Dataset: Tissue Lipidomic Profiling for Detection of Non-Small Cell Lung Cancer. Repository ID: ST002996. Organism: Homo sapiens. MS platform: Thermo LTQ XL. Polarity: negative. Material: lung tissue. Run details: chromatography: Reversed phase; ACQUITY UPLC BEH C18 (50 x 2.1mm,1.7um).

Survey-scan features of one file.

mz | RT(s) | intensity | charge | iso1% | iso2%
206.0196 | 115 | 4.0e4 | - | - | -
184.0250 | 115 | 3.9e4 | - | - | -
134.8931 | 117 | 2.0e5 | - | - | -
313.0780 | 119 | 1.4e5 | - | - | -
605.3663 | 119 | 4.9e4 | - | - | -
148.0502 | 119 | 3.7e4 | - | - | -
355.1575 | 121 | 2.6e5 | - | - | -
516.3446 | 122 | 4.5e5 | 1 | 39 | -
394.3317 | 122 | 1.2e5 | - | - | -
364.2796 | 122 | 5.9e4 | - | - | -
469.3127 | 122 | 5.4e4 | - | - | -
174.9548 | 123 | 5.4e5 | - | - | -
255.2322 | 123 | 3.9e5 | 1 | 19 | -
491.3186 | 123 | 3.8e5 | 1 | 31 | -
462.2986 | 123 | 2.9e5 | - | - | -
439.3419 | 123 | 2.3e5 | - | - | -
362.2826 | 123 | 2.1e5 | - | - | -
367.2636 | 123 | 1.8e5 | - | - | -
353.2692 | 123 | 1.6e5 | - | - | -
369.3004 | 123 | 1.2e5 | - | - | -
592.3984 | 123 | 1.1e5 | - | - | -
249.9774 | 123 | 1.0e5 | - | - | -
589.3740 | 123 | 9.3e4 | - | - | -
321.2100 | 123 | 8.7e4 | - | - | -
351.2899 | 123 | 7.4e4 | - | - | -
131.0333 | 123 | 6.9e4 | - | - | -
232.9308 | 123 | 6.2e4 | - | - | -
356.2623 | 123 | 5.9e4 | - | - | -
137.0341 | 123 | 5.8e4 | - | - | -
251.0512 | 123 | 5.8e4 | - | - | -
377.0849 | 123 | 5.7e4 | - | - | -
510.2914 | 123 | 5.4e4 | - | - | -
328.2570 | 123 | 5.4e4 | - | - | -
201.1121 | 123 | 5.3e4 | - | - | -
152.0339 | 123 | 5.2e4 | - | - | -
541.3728 | 123 | 5.1e4 | - | - | -
475.3265 | 123 | 5.0e4 | - | - | -
223.0100 | 123 | 4.7e4 | - | - | -
465.3573 | 126 | 4.6e5 | 1 | 28 | -
591.4622 | 126 | 4.2e5 | 1 | 49 | -
111.0184 | 126 | 3.1e5 | - | - | -
242.1753 | 126 | 2.9e5 | - | - | -
236.1045 | 126 | 2.5e5 | - | - | -
463.3423 | 126 | 2.3e5 | - | - | -
511.3992 | 126 | 2.1e5 | 1 | 25 | -
339.1994 | 126 | 2.0e5 | - | - | -
489.3584 | 126 | 1.9e5 | 1 | 49 | -
217.0474 | 126 | 1.8e5 | - | - | -
495.3683 | 126 | 1.6e5 | 1 | 40 | -
542.3604 | 126 | 1.6e5 | - | - | -
432.3140 | 126 | 1.5e5 | - | - | -
533.3835 | 126 | 1.4e5 | 1 | 45 | -
311.1681 | 126 | 1.4e5 | - | - | -
329.2482 | 126 | 1.3e5 | - | - | -
215.0317 | 126 | 1.1e5 | - | - | -
189.0070 | 126 | 1.0e5 | - | - | -
471.3471 | 126 | 1.0e5 | - | - | -
479.3733 | 126 | 9.8e4 | - | - | -
353.1997 | 126 | 8.8e4 | - | - | -
327.2325 | 126 | 8.7e4 | - | - | -
245.1024 | 126 | 8.7e4 | - | - | -
835.5129 | 126 | 8.4e4 | - | - | -
833.4963 | 126 | 7.3e4 | - | - | -
384.2572 | 126 | 7.3e4 | - | - | -
618.4131 | 126 | 7.1e4 | - | - | -
407.3527 | 126 | 6.9e4 | - | - | -
653.3008 | 126 | 6.4e4 | - | - | -
252.0726 | 126 | 6.0e4 | - | - | -
786.4947 | 126 | 5.7e4 | - | - | -
342.2465 | 126 | 5.7e4 | - | - | -
185.0806 | 126 | 5.7e4 | - | - | -
325.2168 | 126 | 5.6e4 | - | - | -
441.2829 | 126 | 5.5e4 | - | - | -
517.3887 | 127 | 5.2e5 | 1 | 38 | -
519.4048 | 127 | 4.4e5 | 1 | 40 | -
435.3472 | 127 | 4.3e5 | 1 | 33 | -
124.0058 | 127 | 3.9e5 | - | - | -
433.3313 | 127 | 3.9e5 | 1 | 32 | -
421.3317 | 127 | 3.5e5 | 1 | 39 | -
411.3473 | 127 | 2.8e5 | 1 | 28 | -
573.4514 | 127 | 2.6e5 | - | - | -
383.3158 | 127 | 2.6e5 | - | - | -
355.3212 | 127 | 2.5e5 | 1 | 23 | -
367.2845 | 127 | 2.3e5 | 1 | 30 | -
545.4200 | 127 | 2.3e5 | 1 | 33 | -
294.1782 | 127 | 2.2e5 | - | - | -
521.4209 | 127 | 2.0e5 | 1 | 42 | -
325.1837 | 127 | 1.7e5 | - | - | -
509.3833 | 127 | 1.7e5 | - | - | -
437.3047 | 127 | 1.5e5 | - | - | -
589.4461 | 127 | 1.4e5 | 1 | 37 | -
279.0382 | 127 | 1.2e5 | - | - | -
309.1736 | 127 | 1.0e5 | - | - | -
571.4360 | 127 | 9.1e4 | - | - | -
458.3303 | 127 | 8.6e4 | - | - | -
323.2585 | 127 | 8.3e4 | - | - | -
176.9608 | 127 | 8.0e4 | - | - | -
483.3682 | 127 | 7.9e4 | - | - | -
515.3726 | 127 | 6.9e4 | - | - | -
468.1813 | 127 | 6.7e4 | - | - | -
